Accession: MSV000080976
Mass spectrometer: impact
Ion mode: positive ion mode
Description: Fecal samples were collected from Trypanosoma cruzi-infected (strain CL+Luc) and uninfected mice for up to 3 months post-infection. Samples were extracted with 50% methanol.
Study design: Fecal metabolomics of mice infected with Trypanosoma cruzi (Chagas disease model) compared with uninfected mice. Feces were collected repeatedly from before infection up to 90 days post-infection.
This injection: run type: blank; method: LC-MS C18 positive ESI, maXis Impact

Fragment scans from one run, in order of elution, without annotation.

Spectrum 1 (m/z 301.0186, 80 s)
peak 107.0635 I=81, peak 108.0737 I=239, peak 185.0859 I=485, peak 186.0937 I=1000, peak 187.0952 I=89, peak 204.0370 I=141, peak 206.0320 I=60, peak 212.9244 I=85, peak 221.0621 I=693, peak 222.0665 I=66, peak 223.0589 I=139, peak 230.9339 I=117, peak 248.9450 I=113, peak 266.9536 I=55

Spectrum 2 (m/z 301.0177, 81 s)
peak 107.0655 I=64, peak 108.0721 I=225, peak 185.0863 I=424, peak 186.0936 I=1000, peak 187.0957 I=99, peak 204.0360 I=97, peak 212.9219 I=61, peak 219.0465 I=44, peak 221.0624 I=565, peak 223.0596 I=94, peak 230.9330 I=88, peak 248.9417 I=67, peak 263.9081 I=56, peak 266.9534 I=67

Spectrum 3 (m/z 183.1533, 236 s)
peak 72.0872 I=1000, peak 97.9731 I=84, peak 113.9667 I=63, peak 116.9764 I=47, peak 133.9855 I=66, peak 138.9673 I=64, peak 140.9634 I=65, peak 141.9625 I=42, peak 142.9896 I=52, peak 158.9776 I=72, peak 174.9872 I=155, peak 176.9851 I=235

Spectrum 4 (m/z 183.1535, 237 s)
peak 72.0868 I=1000, peak 97.9755 I=131, peak 113.9698 I=74, peak 115.9792 I=60, peak 131.9782 I=61, peak 133.9853 I=41, peak 138.9686 I=118, peak 140.9650 I=45, peak 142.9883 I=125, peak 150.9609 I=55, peak 156.9776 I=101, peak 158.9717 I=79, peak 174.9886 I=284, peak 176.9847 I=197

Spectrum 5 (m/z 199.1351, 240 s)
peak 97.0130 I=63, peak 106.9977 I=81, peak 116.9808 I=50, peak 120.9586 I=70, peak 125.0070 I=141, peak 138.9684 I=159, peak 140.9639 I=178, peak 156.9770 I=315, peak 158.9740 I=287, peak 168.9689 I=93, peak 174.9877 I=1000, peak 176.9844 I=793, peak 177.9838 I=83, peak 194.9949 I=257

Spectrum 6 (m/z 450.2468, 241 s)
peak 89.0627 I=40, peak 232.1317 I=35, peak 370.8870 I=50, peak 414.8611 I=35, peak 447.2388 I=193, peak 447.7401 I=111, peak 448.2421 I=79, peak 450.2471 I=1000

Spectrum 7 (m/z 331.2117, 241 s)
peak 123.1210 I=41, peak 260.9293 I=70, peak 269.9247 I=57, peak 272.9005 I=40, peak 329.1976 I=156, peak 331.2123 I=1000

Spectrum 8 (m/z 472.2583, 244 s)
peak 89.0656 I=65, peak 166.0914 I=43, peak 207.0542 I=43, peak 246.0333 I=36, peak 353.3790 I=40, peak 412.8791 I=42, peak 430.8920 I=48, peak 446.8505 I=44, peak 469.2489 I=322, peak 469.7544 I=120, peak 470.2532 I=80, peak 472.2596 I=1000

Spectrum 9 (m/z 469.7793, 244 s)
peak 89.0656 I=604, peak 133.0909 I=1000, peak 233.0771 I=698, peak 240.1154 I=547, peak 321.1254 I=654

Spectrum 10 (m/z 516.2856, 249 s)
peak 89.0648 I=46, peak 133.0871 I=43, peak 144.0841 I=31, peak 333.0636 I=30, peak 451.8581 I=31, peak 513.2765 I=86, peak 513.7904 I=40, peak 514.2855 I=53, peak 516.2849 I=1000

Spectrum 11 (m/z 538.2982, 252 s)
peak 89.0643 I=48, peak 133.0928 I=43, peak 177.1181 I=40, peak 428.8586 I=126, peak 442.4955 I=51, peak 446.8617 I=120, peak 447.8680 I=38, peak 448.8649 I=38, peak 451.4940 I=54, peak 498.4900 I=61, peak 535.2903 I=87, peak 535.7853 I=84, peak 536.2954 I=38, peak 538.2991 I=1000

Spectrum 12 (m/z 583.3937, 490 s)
peak 583.3207 I=68, peak 583.3945 I=1000

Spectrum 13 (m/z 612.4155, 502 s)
peak 117.0950 I=48, peak 354.0768 I=50, peak 612.4177 I=1000

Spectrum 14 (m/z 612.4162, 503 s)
peak 117.0941 I=77, peak 157.1260 I=36, peak 612.4160 I=1000

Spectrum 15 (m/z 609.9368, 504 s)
peak 117.0950 I=1000, peak 175.1372 I=830

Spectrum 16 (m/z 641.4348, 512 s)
peak 117.0980 I=124, peak 641.4365 I=1000

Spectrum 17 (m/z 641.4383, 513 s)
peak 81.0376 I=33, peak 117.0956 I=52, peak 175.1387 I=56, peak 389.2426 I=35, peak 429.2843 I=34, peak 563.3698 I=36, peak 641.4387 I=1000

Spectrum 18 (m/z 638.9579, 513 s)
peak 117.0960 I=1000, peak 175.1360 I=544, peak 313.2037 I=338, peak 563.3754 I=368

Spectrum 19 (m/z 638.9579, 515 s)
peak 117.0969 I=648, peak 175.1362 I=1000, peak 233.1797 I=760, peak 313.2016 I=736, peak 447.3038 I=728

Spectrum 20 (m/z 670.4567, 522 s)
peak 81.0368 I=30, peak 117.0953 I=64, peak 157.1259 I=24, peak 175.1360 I=46, peak 215.1479 I=23, peak 291.2264 I=23, peak 447.2990 I=32, peak 621.4171 I=37, peak 670.4582 I=1000

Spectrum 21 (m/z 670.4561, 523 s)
peak 81.0344 I=22, peak 117.0967 I=68, peak 175.1379 I=96, peak 233.1789 I=51, peak 389.2530 I=38, peak 505.3347 I=21, peak 670.4576 I=1000

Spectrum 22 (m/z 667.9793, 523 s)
peak 87.0502 I=325, peak 117.0956 I=845, peak 175.1362 I=1000, peak 186.1306 I=455, peak 233.1800 I=567, peak 313.2001 I=357, peak 389.2599 I=339, peak 487.3223 I=274, peak 505.3445 I=300

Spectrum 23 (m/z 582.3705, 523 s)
peak 87.0485 I=66, peak 422.8265 I=30, peak 559.3234 I=31, peak 559.3643 I=60, peak 559.8658 I=74, peak 582.3680 I=1000

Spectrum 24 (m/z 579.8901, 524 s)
peak 87.0496 I=1000, peak 559.3644 I=212, peak 577.3797 I=192

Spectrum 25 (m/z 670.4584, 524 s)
peak 117.0955 I=70, peak 175.1380 I=18, peak 186.1280 I=17, peak 233.1797 I=28, peak 313.2007 I=21, peak 331.2134 I=18, peak 371.2462 I=26, peak 389.2595 I=25, peak 447.3032 I=15, peak 496.3452 I=14, peak 570.3715 I=14, peak 670.4570 I=1000

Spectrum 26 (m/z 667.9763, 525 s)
peak 99.0872 I=222, peak 117.0953 I=1000, peak 175.1371 I=786, peak 186.1292 I=342, peak 233.1781 I=264, peak 313.2032 I=250, peak 371.2528 I=300, peak 389.2598 I=244, peak 425.2700 I=361, peak 447.2974 I=250, peak 665.4053 I=275

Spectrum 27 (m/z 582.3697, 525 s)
peak 87.0492 I=122, peak 559.3688 I=69, peak 559.8677 I=51, peak 560.3628 I=52, peak 579.3522 I=35, peak 582.3707 I=1000

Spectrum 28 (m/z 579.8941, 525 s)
peak 87.0497 I=1000, peak 422.8328 I=167, peak 559.3690 I=477

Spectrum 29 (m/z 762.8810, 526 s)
peak 117.0970 I=530, peak 175.1367 I=1000, peak 233.1763 I=414, peak 380.2519 I=393, peak 389.2560 I=481, peak 409.2675 I=324, peak 447.2948 I=492, peak 467.3087 I=416, peak 496.3331 I=430, peak 505.3380 I=382, peak 554.3707 I=366, peak 563.3745 I=461, peak 621.4244 I=371, peak 737.5023 I=477

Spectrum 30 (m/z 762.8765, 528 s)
peak 99.0850 I=458, peak 117.0961 I=725, peak 175.1362 I=1000, peak 389.2495 I=445, peak 409.2669 I=466, peak 447.2933 I=400, peak 467.3130 I=470, peak 496.3321 I=645, peak 505.3340 I=500, peak 525.3513 I=612, peak 583.3929 I=412, peak 621.4229 I=411, peak 679.4592 I=394, peak 737.5026 I=581

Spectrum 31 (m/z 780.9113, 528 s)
peak 117.0961 I=915, peak 175.1375 I=1000, peak 380.2475 I=596, peak 380.7521 I=526, peak 409.2685 I=542, peak 438.2901 I=581, peak 447.2943 I=720, peak 467.3109 I=731, peak 496.3309 I=713, peak 525.3554 I=843, peak 563.3751 I=682, peak 679.4552 I=540, peak 737.4954 I=511, peak 779.2045 I=802

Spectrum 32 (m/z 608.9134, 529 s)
peak 87.0486 I=1000, peak 117.0956 I=173, peak 261.1790 I=95, peak 542.7272 I=75, peak 588.3879 I=415, peak 588.8886 I=194, peak 605.3749 I=91, peak 605.4086 I=100, peak 606.3710 I=144, peak 606.8885 I=101, peak 607.3887 I=284

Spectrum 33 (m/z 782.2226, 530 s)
peak 117.0942 I=981, peak 175.1377 I=757, peak 186.1278 I=854, peak 233.1761 I=711, peak 409.2679 I=664, peak 447.2961 I=905, peak 467.3106 I=1000, peak 496.3302 I=681, peak 505.3321 I=843, peak 563.3759 I=913, peak 621.4130 I=712, peak 679.4595 I=943, peak 737.5016 I=799, peak 779.5243 I=652

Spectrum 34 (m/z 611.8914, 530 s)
peak 87.0489 I=169, peak 88.0508 I=20, peak 417.2514 I=21, peak 457.2815 I=21, peak 475.2884 I=19, peak 588.3847 I=106, peak 588.8885 I=58, peak 611.8923 I=1000

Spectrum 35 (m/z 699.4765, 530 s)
peak 99.0839 I=31, peak 117.0962 I=77, peak 133.0921 I=31, peak 175.1384 I=42, peak 186.1276 I=32, peak 255.1551 I=24, peak 331.2095 I=24, peak 389.2523 I=24, peak 429.2791 I=26, peak 447.2943 I=21, peak 563.3749 I=21, peak 696.2255 I=28, peak 696.4634 I=27, peak 699.4770 I=1000

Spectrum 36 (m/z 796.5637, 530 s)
peak 99.0855 I=605, peak 115.0794 I=486, peak 117.0957 I=849, peak 175.1359 I=730, peak 233.1748 I=531, peak 402.2600 I=501, peak 409.2726 I=459, peak 489.3216 I=589, peak 496.3353 I=496, peak 496.8392 I=539, peak 621.4178 I=467, peak 737.5000 I=526, peak 793.4949 I=1000, peak 794.5061 I=472

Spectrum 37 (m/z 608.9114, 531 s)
peak 87.0493 I=1000, peak 175.1370 I=108, peak 203.1314 I=221, peak 341.1976 I=121, peak 417.2544 I=75, peak 475.2869 I=125, peak 588.3907 I=188, peak 588.8912 I=243, peak 589.3835 I=107, peak 591.3768 I=101, peak 606.3780 I=231, peak 606.8993 I=131, peak 607.3867 I=282

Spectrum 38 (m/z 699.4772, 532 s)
peak 117.0962 I=61, peak 133.0887 I=19, peak 175.1344 I=56, peak 186.1248 I=22, peak 215.1485 I=18, peak 233.1803 I=18, peak 291.2177 I=28, peak 313.1968 I=17, peak 371.2473 I=17, peak 389.2518 I=20, peak 505.3293 I=15, peak 621.4150 I=19, peak 679.4554 I=17, peak 699.4759 I=1000

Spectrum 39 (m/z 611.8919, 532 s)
peak 87.0488 I=193, peak 99.0843 I=22, peak 145.0891 I=30, peak 184.8928 I=23, peak 203.1314 I=27, peak 285.0088 I=23, peak 341.1930 I=22, peak 355.0732 I=48, peak 533.3259 I=34, peak 588.3886 I=144, peak 588.8888 I=61, peak 589.3911 I=33, peak 610.3414 I=23, peak 611.8882 I=1000

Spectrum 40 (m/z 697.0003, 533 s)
peak 117.0947 I=1000, peak 133.0886 I=213, peak 157.1104 I=274, peak 175.1368 I=695, peak 186.1252 I=356, peak 197.1178 I=220, peak 233.1758 I=518, peak 291.2205 I=370, peak 371.2374 I=280, peak 395.2538 I=220, peak 429.2848 I=299, peak 693.4493 I=238, peak 694.4409 I=384, peak 695.4498 I=325

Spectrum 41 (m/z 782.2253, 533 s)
peak 117.0953 I=1000, peak 175.1374 I=840, peak 186.1270 I=577, peak 233.1757 I=582, peak 438.2913 I=930, peak 447.2940 I=708, peak 467.3110 I=730, peak 467.8092 I=625, peak 496.3333 I=762, peak 525.3510 I=693, peak 554.3708 I=628, peak 563.3748 I=719, peak 621.4193 I=767, peak 737.4998 I=730

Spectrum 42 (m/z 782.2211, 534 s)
peak 117.0952 I=1000, peak 175.1350 I=725, peak 389.2527 I=692, peak 438.2892 I=759, peak 447.2939 I=625, peak 467.3115 I=770, peak 496.3330 I=808, peak 505.3372 I=580, peak 525.3519 I=833, peak 554.3740 I=613, peak 563.3749 I=608, peak 621.4180 I=604, peak 679.4622 I=578, peak 737.5013 I=696

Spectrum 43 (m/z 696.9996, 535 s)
peak 99.0837 I=275, peak 115.0802 I=285, peak 117.0951 I=1000, peak 157.1267 I=248, peak 175.1349 I=815, peak 186.1282 I=263, peak 233.1772 I=312, peak 291.2197 I=271, peak 389.2508 I=283, peak 623.3945 I=255, peak 693.4495 I=331, peak 694.4574 I=491, peak 695.4430 I=263, peak 695.4769 I=267

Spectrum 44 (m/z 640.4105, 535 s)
peak 87.0489 I=120, peak 108.0910 I=16, peak 117.0943 I=23, peak 145.0878 I=15, peak 203.1334 I=40, peak 341.1980 I=16, peak 417.2502 I=16, peak 475.2853 I=27, peak 617.4073 I=67, peak 617.9069 I=47, peak 637.1656 I=16, peak 637.4207 I=28, peak 638.1447 I=18, peak 640.4096 I=1000

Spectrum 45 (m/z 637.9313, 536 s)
peak 87.0497 I=1000, peak 117.0951 I=241, peak 203.1309 I=129, peak 417.2480 I=99, peak 467.3070 I=112, peak 475.2903 I=120, peak 505.3349 I=118, peak 591.3739 I=100, peak 617.4081 I=388, peak 617.9083 I=238, peak 635.1491 I=576, peak 635.4060 I=191, peak 636.1496 I=436, peak 636.3896 I=114

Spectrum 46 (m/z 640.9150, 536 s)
peak 87.0498 I=172, peak 117.0949 I=42, peak 133.0891 I=26, peak 175.1381 I=22, peak 203.1337 I=38, peak 417.2547 I=37, peak 438.2946 I=25, peak 447.2916 I=25, peak 475.3050 I=30, peak 617.4077 I=93, peak 617.9095 I=57, peak 618.4059 I=35, peak 637.4183 I=30, peak 640.9139 I=1000

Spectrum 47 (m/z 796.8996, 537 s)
peak 99.0849 I=689, peak 115.0800 I=767, peak 117.0951 I=980, peak 175.1365 I=808, peak 233.1782 I=767, peak 409.2682 I=806, peak 438.2885 I=1000, peak 447.2950 I=727, peak 467.3107 I=741, peak 496.3273 I=689, peak 547.3635 I=722, peak 679.4574 I=670, peak 723.4855 I=785, peak 793.4896 I=714

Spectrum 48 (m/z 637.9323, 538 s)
peak 81.0386 I=107, peak 87.0492 I=1000, peak 115.0798 I=98, peak 117.0978 I=206, peak 175.1393 I=129, peak 203.1299 I=211, peak 233.1747 I=88, peak 417.2567 I=77, peak 475.2938 I=108, peak 562.3712 I=79, peak 617.4092 I=345, peak 617.9132 I=226, peak 635.1505 I=185, peak 636.1528 I=108

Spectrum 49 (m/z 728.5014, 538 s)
peak 87.0476 I=21, peak 115.0785 I=20, peak 117.0950 I=95, peak 157.1082 I=17, peak 175.1369 I=79, peak 186.1303 I=36, peak 233.1791 I=66, peak 313.1976 I=34, peak 371.2508 I=32, peak 389.2588 I=19, peak 446.2873 I=18, peak 679.4689 I=26, peak 710.5022 I=17, peak 728.4996 I=1000

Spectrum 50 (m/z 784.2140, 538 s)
peak 117.0954 I=193, peak 175.1369 I=162, peak 380.2479 I=149, peak 409.2704 I=165, peak 438.2881 I=210, peak 447.2923 I=188, peak 467.3116 I=176, peak 496.3330 I=227, peak 505.3356 I=131, peak 525.3518 I=144, peak 554.3730 I=149, peak 563.3763 I=139, peak 737.4996 I=133, peak 784.2108 I=1000

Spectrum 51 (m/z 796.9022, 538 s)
peak 99.0850 I=529, peak 117.0956 I=1000, peak 157.1274 I=737, peak 175.1375 I=981, peak 233.1794 I=605, peak 409.2735 I=617, peak 431.2811 I=747, peak 438.2931 I=553, peak 447.2904 I=611, peak 467.3086 I=535, peak 489.3227 I=839, peak 518.3420 I=897, peak 679.4597 I=560, peak 793.4936 I=582

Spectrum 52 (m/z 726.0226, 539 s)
peak 99.0857 I=191, peak 115.0796 I=251, peak 117.0958 I=1000, peak 175.1372 I=876, peak 186.1267 I=415, peak 233.1770 I=544, peak 389.2505 I=229, peak 467.3023 I=191, peak 563.3759 I=160, peak 640.9105 I=147, peak 710.4747 I=266, peak 722.4857 I=193, peak 723.4858 I=335, peak 724.4850 I=147

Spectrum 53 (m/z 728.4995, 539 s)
peak 87.0500 I=15, peak 117.0958 I=66, peak 175.1370 I=77, peak 186.1273 I=30, peak 233.1784 I=34, peak 291.2194 I=18, peak 371.2415 I=15, peak 389.2536 I=25, peak 447.3000 I=14, peak 487.3234 I=15, peak 505.3354 I=14, peak 563.3704 I=15, peak 725.2415 I=13, peak 728.4993 I=1000

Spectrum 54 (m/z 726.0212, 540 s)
peak 87.0506 I=256, peak 115.0808 I=156, peak 117.0957 I=1000, peak 175.1382 I=517, peak 186.1294 I=454, peak 233.1769 I=283, peak 389.2489 I=146, peak 447.2919 I=150, peak 487.3269 I=172, peak 489.3348 I=141, peak 710.4722 I=142, peak 722.2308 I=161, peak 722.4796 I=172, peak 723.4691 I=157

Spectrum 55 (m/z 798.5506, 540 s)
peak 99.0851 I=78, peak 117.0961 I=105, peak 175.1378 I=81, peak 389.2560 I=72, peak 409.2704 I=93, peak 467.3118 I=100, peak 489.3273 I=91, peak 496.3317 I=106, peak 505.3324 I=72, peak 518.3440 I=90, peak 525.3563 I=82, peak 547.3672 I=80, peak 795.5472 I=93, peak 798.5519 I=1000

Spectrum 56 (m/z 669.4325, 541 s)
peak 87.0495 I=175, peak 117.0951 I=18, peak 133.0902 I=15, peak 175.1367 I=14, peak 200.1247 I=16, peak 203.1344 I=35, peak 341.1922 I=26, peak 417.2465 I=17, peak 496.3412 I=19, peak 554.3755 I=14, peak 591.3705 I=16, peak 646.4308 I=61, peak 646.9276 I=65, peak 669.4314 I=1000

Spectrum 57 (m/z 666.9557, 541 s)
peak 87.0494 I=1000, peak 117.0963 I=185, peak 203.1319 I=225, peak 233.1771 I=110, peak 417.2467 I=121, peak 646.4291 I=325, peak 646.9305 I=184, peak 647.4466 I=97, peak 663.1943 I=131, peak 663.4495 I=500, peak 663.7051 I=324, peak 663.9464 I=275, peak 664.2067 I=80, peak 664.4485 I=92

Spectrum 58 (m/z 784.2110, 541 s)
peak 117.0958 I=123, peak 380.2495 I=114, peak 389.2529 I=112, peak 409.2676 I=166, peak 438.2903 I=177, peak 447.2970 I=133, peak 467.3091 I=199, peak 496.3316 I=171, peak 505.3366 I=114, peak 525.3536 I=140, peak 554.3745 I=145, peak 679.4609 I=111, peak 737.5018 I=140, peak 784.2119 I=1000

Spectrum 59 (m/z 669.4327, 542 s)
peak 87.0494 I=147, peak 117.0945 I=18, peak 133.0913 I=13, peak 145.0909 I=15, peak 200.1252 I=13, peak 203.1299 I=21, peak 417.2502 I=13, peak 438.7961 I=17, peak 447.2863 I=13, peak 533.3256 I=19, peak 646.4319 I=69, peak 646.9336 I=53, peak 647.4360 I=13, peak 669.4341 I=1000

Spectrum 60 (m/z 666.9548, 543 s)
peak 87.0494 I=1000, peak 88.0539 I=145, peak 117.0968 I=255, peak 145.0910 I=130, peak 175.1384 I=128, peak 203.1302 I=260, peak 646.4301 I=458, peak 646.9280 I=158, peak 649.4196 I=128, peak 663.2001 I=177, peak 663.4470 I=703, peak 663.6959 I=342, peak 663.9504 I=318, peak 664.4384 I=214

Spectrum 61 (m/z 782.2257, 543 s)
peak 117.0952 I=697, peak 175.1370 I=731, peak 409.2718 I=782, peak 438.2909 I=1000, peak 447.2950 I=578, peak 467.3121 I=808, peak 496.3303 I=825, peak 505.3373 I=752, peak 525.3530 I=743, peak 554.3756 I=689, peak 563.3760 I=602, peak 621.4200 I=660, peak 679.4630 I=709, peak 737.5037 I=767

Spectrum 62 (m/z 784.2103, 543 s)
peak 117.0957 I=137, peak 380.2483 I=117, peak 409.2699 I=126, peak 438.2901 I=196, peak 447.2937 I=116, peak 467.3118 I=175, peak 467.8158 I=112, peak 496.3322 I=166, peak 505.3388 I=120, peak 525.3545 I=127, peak 554.3741 I=109, peak 679.4622 I=113, peak 737.5025 I=117, peak 784.2113 I=1000

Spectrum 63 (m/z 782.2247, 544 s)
peak 117.0958 I=895, peak 175.1368 I=609, peak 389.2541 I=567, peak 409.2688 I=690, peak 438.2894 I=1000, peak 447.2949 I=780, peak 467.3108 I=894, peak 496.3326 I=753, peak 505.3365 I=566, peak 525.3511 I=717, peak 554.3725 I=562, peak 563.3767 I=587, peak 679.4591 I=734, peak 737.5048 I=714

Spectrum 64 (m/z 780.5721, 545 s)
peak 117.0958 I=570, peak 175.1366 I=551, peak 409.2700 I=810, peak 438.2914 I=897, peak 447.2943 I=575, peak 467.3129 I=847, peak 496.3324 I=1000, peak 505.3357 I=604, peak 525.3518 I=784, peak 554.3756 I=575, peak 563.3763 I=542, peak 621.4208 I=602, peak 679.4625 I=616, peak 737.5018 I=566

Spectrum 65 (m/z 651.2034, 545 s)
peak 117.0952 I=405, peak 175.1377 I=525, peak 186.1290 I=382, peak 389.2581 I=414, peak 409.2753 I=545, peak 453.2897 I=330, peak 525.3513 I=461, peak 525.8546 I=346, peak 554.3708 I=457, peak 555.3665 I=344, peak 563.3837 I=357, peak 583.3915 I=421, peak 648.4445 I=1000, peak 649.4175 I=801

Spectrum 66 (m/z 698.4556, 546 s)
peak 87.0491 I=157, peak 99.0857 I=19, peak 115.0775 I=21, peak 117.0946 I=36, peak 157.1259 I=19, peak 175.1372 I=25, peak 203.1304 I=34, peak 438.2892 I=24, peak 554.3757 I=20, peak 591.3841 I=22, peak 675.4470 I=45, peak 675.9483 I=35, peak 695.9677 I=19, peak 698.4522 I=1000

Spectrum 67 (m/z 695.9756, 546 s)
peak 81.0368 I=111, peak 87.0495 I=1000, peak 99.0861 I=124, peak 115.0799 I=125, peak 117.0955 I=250, peak 157.1253 I=212, peak 175.1391 I=169, peak 203.1306 I=229, peak 233.1794 I=203, peak 261.1745 I=126, peak 505.3330 I=100, peak 621.4064 I=126, peak 675.4495 I=197, peak 677.4594 I=102

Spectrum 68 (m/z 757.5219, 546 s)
peak 117.0956 I=97, peak 175.1369 I=92, peak 186.1278 I=54, peak 233.1767 I=37, peak 291.2219 I=29, peak 380.2513 I=27, peak 389.2504 I=28, peak 447.2895 I=47, peak 505.3337 I=31, peak 525.3563 I=38, peak 563.3742 I=27, peak 679.4594 I=44, peak 737.5027 I=35, peak 757.5187 I=1000

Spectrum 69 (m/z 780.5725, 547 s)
peak 117.0954 I=636, peak 380.2487 I=764, peak 389.2514 I=695, peak 409.2712 I=954, peak 438.2880 I=1000, peak 447.2951 I=742, peak 467.3097 I=992, peak 467.8115 I=700, peak 496.3304 I=967, peak 505.3366 I=586, peak 525.3506 I=888, peak 554.3716 I=723, peak 679.4588 I=636, peak 737.5072 I=587

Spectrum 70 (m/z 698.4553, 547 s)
peak 87.0493 I=142, peak 88.0534 I=16, peak 99.0860 I=19, peak 115.0806 I=15, peak 117.0958 I=17, peak 175.1344 I=16, peak 203.1325 I=35, peak 233.1800 I=26, peak 261.1755 I=16, peak 417.2543 I=22, peak 675.4545 I=42, peak 675.9501 I=42, peak 676.4547 I=32, peak 698.4542 I=1000

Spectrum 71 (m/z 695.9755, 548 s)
peak 87.0492 I=1000, peak 99.0839 I=135, peak 115.0818 I=152, peak 117.0958 I=277, peak 175.1379 I=229, peak 200.1266 I=260, peak 203.1317 I=355, peak 233.1776 I=143, peak 261.1729 I=147, peak 438.2932 I=137, peak 467.3063 I=134, peak 675.4552 I=368, peak 675.9569 I=363, peak 679.4589 I=141

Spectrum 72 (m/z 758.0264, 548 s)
peak 99.0871 I=38, peak 117.0957 I=134, peak 175.1375 I=75, peak 233.1794 I=59, peak 380.2517 I=37, peak 389.2520 I=40, peak 429.2817 I=34, peak 438.2950 I=34, peak 447.2918 I=43, peak 467.3102 I=48, peak 554.3726 I=34, peak 563.3763 I=33, peak 756.5126 I=204, peak 758.0229 I=1000

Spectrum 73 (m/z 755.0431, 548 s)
peak 87.0481 I=286, peak 117.0956 I=1000, peak 175.1369 I=870, peak 186.1276 I=464, peak 233.1774 I=516, peak 291.2206 I=386, peak 447.2943 I=409, peak 467.3183 I=249, peak 496.3329 I=253, peak 505.3313 I=372, peak 525.3555 I=249, peak 621.4238 I=345, peak 679.4540 I=283, peak 710.7398 I=359

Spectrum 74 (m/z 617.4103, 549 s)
peak 87.0491 I=26, peak 117.0957 I=22, peak 157.1269 I=85, peak 215.1686 I=32, peak 371.2412 I=46, peak 527.3578 I=19, peak 573.3706 I=28, peak 594.4128 I=78, peak 594.9131 I=36, peak 595.3907 I=20, peak 615.4238 I=52, peak 615.6729 I=73, peak 617.4089 I=1000

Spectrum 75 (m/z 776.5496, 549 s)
peak 117.0962 I=1000, peak 175.1375 I=881, peak 186.1286 I=614, peak 389.2519 I=644, peak 409.2719 I=561, peak 438.2923 I=854, peak 447.2970 I=867, peak 467.3118 I=906, peak 496.3334 I=778, peak 505.3397 I=950, peak 525.3555 I=772, peak 563.3797 I=736, peak 679.4644 I=737, peak 737.5043 I=718

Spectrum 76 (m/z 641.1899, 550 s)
peak 87.0492 I=80, peak 115.0795 I=54, peak 117.0943 I=52, peak 175.1348 I=56, peak 380.7474 I=48, peak 409.2683 I=111, peak 417.2664 I=69, peak 467.3125 I=94, peak 475.3024 I=58, peak 496.3307 I=69, peak 525.8601 I=50, peak 554.3672 I=49, peak 583.3992 I=49, peak 641.1871 I=1000

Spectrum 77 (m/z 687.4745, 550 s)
peak 87.0492 I=701, peak 117.0948 I=1000, peak 175.1369 I=892, peak 233.1792 I=497, peak 402.2668 I=576, peak 438.2949 I=562, peak 467.3102 I=533, peak 475.3033 I=576, peak 496.3309 I=885, peak 684.4434 I=526, peak 684.9611 I=540, peak 685.2189 I=651, peak 685.4703 I=622, peak 685.7178 I=553

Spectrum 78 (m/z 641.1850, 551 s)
peak 117.0943 I=78, peak 175.1375 I=82, peak 380.2493 I=84, peak 409.2701 I=79, peak 447.2954 I=108, peak 467.3166 I=92, peak 496.8341 I=107, peak 505.3387 I=77, peak 525.3487 I=79, peak 562.3680 I=75, peak 563.3675 I=89, peak 621.4100 I=78, peak 639.4181 I=96, peak 641.1832 I=1000

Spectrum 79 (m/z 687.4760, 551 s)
peak 87.0490 I=504, peak 115.0796 I=524, peak 117.0954 I=1000, peak 133.0899 I=644, peak 157.1268 I=481, peak 175.1342 I=573, peak 417.2658 I=487, peak 447.2964 I=576, peak 467.3106 I=459, peak 518.3512 I=476, peak 684.4495 I=638, peak 684.9620 I=601, peak 685.2156 I=661, peak 685.4672 I=775

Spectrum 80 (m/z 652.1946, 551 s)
peak 87.0500 I=77, peak 117.0963 I=100, peak 380.2458 I=94, peak 409.2672 I=97, peak 438.2881 I=82, peak 439.2840 I=84, peak 467.3145 I=110, peak 468.3065 I=91, peak 496.3266 I=82, peak 525.3615 I=92, peak 525.8551 I=105, peak 554.8784 I=80, peak 649.4234 I=95, peak 652.1918 I=1000

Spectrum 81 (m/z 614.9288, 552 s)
peak 87.0494 I=349, peak 157.1256 I=349, peak 362.8286 I=249, peak 594.4042 I=803, peak 594.9151 I=338, peak 611.3943 I=977, peak 611.8934 I=1000, peak 612.4016 I=918, peak 612.9085 I=628

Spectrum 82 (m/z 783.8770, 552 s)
peak 117.0957 I=117, peak 175.1375 I=79, peak 389.2531 I=81, peak 409.2698 I=119, peak 438.2892 I=128, peak 447.2960 I=113, peak 467.3105 I=148, peak 467.8120 I=80, peak 496.3310 I=133, peak 525.3536 I=103, peak 554.3742 I=94, peak 679.4606 I=81, peak 737.5052 I=90, peak 783.8759 I=1000

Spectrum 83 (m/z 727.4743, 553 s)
peak 87.0499 I=155, peak 115.0793 I=16, peak 117.0963 I=24, peak 175.1355 I=16, peak 203.1310 I=50, peak 341.1928 I=22, peak 704.4745 I=27, peak 704.9673 I=20, peak 724.2470 I=21, peak 724.9939 I=40, peak 725.2428 I=32, peak 725.4854 I=51, peak 725.7392 I=23, peak 727.4747 I=1000

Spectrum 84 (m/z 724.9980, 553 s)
peak 87.0496 I=1000, peak 99.0866 I=119, peak 175.1346 I=140, peak 203.1308 I=289, peak 233.1762 I=117, peak 704.4780 I=256, peak 704.9802 I=118, peak 710.7348 I=132, peak 721.4791 I=386, peak 721.7371 I=611, peak 721.9847 I=638, peak 722.2343 I=196, peak 722.4864 I=164, peak 724.9904 I=238

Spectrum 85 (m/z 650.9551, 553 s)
peak 157.1278 I=411, peak 409.2662 I=455, peak 438.2885 I=680, peak 447.2948 I=344, peak 467.3155 I=481, peak 496.3332 I=488, peak 505.3288 I=355, peak 525.3531 I=525, peak 526.3455 I=351, peak 583.8885 I=388, peak 584.3898 I=417, peak 647.4370 I=1000, peak 647.9340 I=472, peak 649.4268 I=472

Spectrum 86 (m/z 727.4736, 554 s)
peak 87.0498 I=159, peak 117.0964 I=23, peak 145.0903 I=21, peak 200.1286 I=22, peak 203.1310 I=37, peak 261.1713 I=19, peak 417.2512 I=20, peak 704.4733 I=39, peak 704.9738 I=38, peak 724.9977 I=37, peak 725.2412 I=37, peak 725.4935 I=56, peak 725.7547 I=21, peak 727.4747 I=1000

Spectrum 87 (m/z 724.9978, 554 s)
peak 87.0491 I=1000, peak 115.0813 I=99, peak 117.0952 I=280, peak 175.1379 I=174, peak 203.1321 I=419, peak 591.3741 I=99, peak 704.4707 I=205, peak 710.4653 I=105, peak 721.4923 I=487, peak 721.7391 I=514, peak 721.9892 I=295, peak 722.2408 I=230, peak 722.4873 I=142, peak 722.7448 I=106

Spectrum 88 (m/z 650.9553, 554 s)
peak 117.0947 I=260, peak 438.2941 I=168, peak 439.2831 I=155, peak 467.3080 I=168, peak 507.3200 I=193, peak 525.3546 I=226, peak 525.8604 I=160, peak 554.3770 I=191, peak 554.8710 I=144, peak 583.8898 I=129, peak 647.4337 I=1000, peak 647.9365 I=339, peak 648.4371 I=405, peak 649.4160 I=173

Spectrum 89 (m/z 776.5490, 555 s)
peak 117.0954 I=1000, peak 175.1367 I=777, peak 389.2522 I=583, peak 409.2687 I=573, peak 438.2884 I=538, peak 447.2943 I=632, peak 467.3118 I=741, peak 496.3300 I=642, peak 505.3368 I=653, peak 525.3525 I=550, peak 554.3741 I=548, peak 563.3790 I=588, peak 621.4230 I=629, peak 737.5047 I=604

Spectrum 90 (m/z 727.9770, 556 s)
peak 81.0365 I=28, peak 87.0495 I=286, peak 117.0951 I=32, peak 203.1320 I=54, peak 417.2494 I=33, peak 704.4717 I=63, peak 704.9806 I=31, peak 710.4778 I=28, peak 724.4931 I=32, peak 724.9939 I=69, peak 725.2385 I=72, peak 725.4862 I=53, peak 725.7428 I=40, peak 727.9760 I=1000

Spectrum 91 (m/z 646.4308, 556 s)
peak 99.0859 I=50, peak 117.0951 I=73, peak 157.1259 I=96, peak 233.1774 I=39, peak 371.2461 I=39, peak 429.2853 I=58, peak 438.2884 I=53, peak 439.2780 I=39, peak 505.3398 I=38, peak 525.3501 I=49, peak 554.3846 I=53, peak 623.4226 I=55, peak 623.9337 I=52, peak 646.4297 I=1000
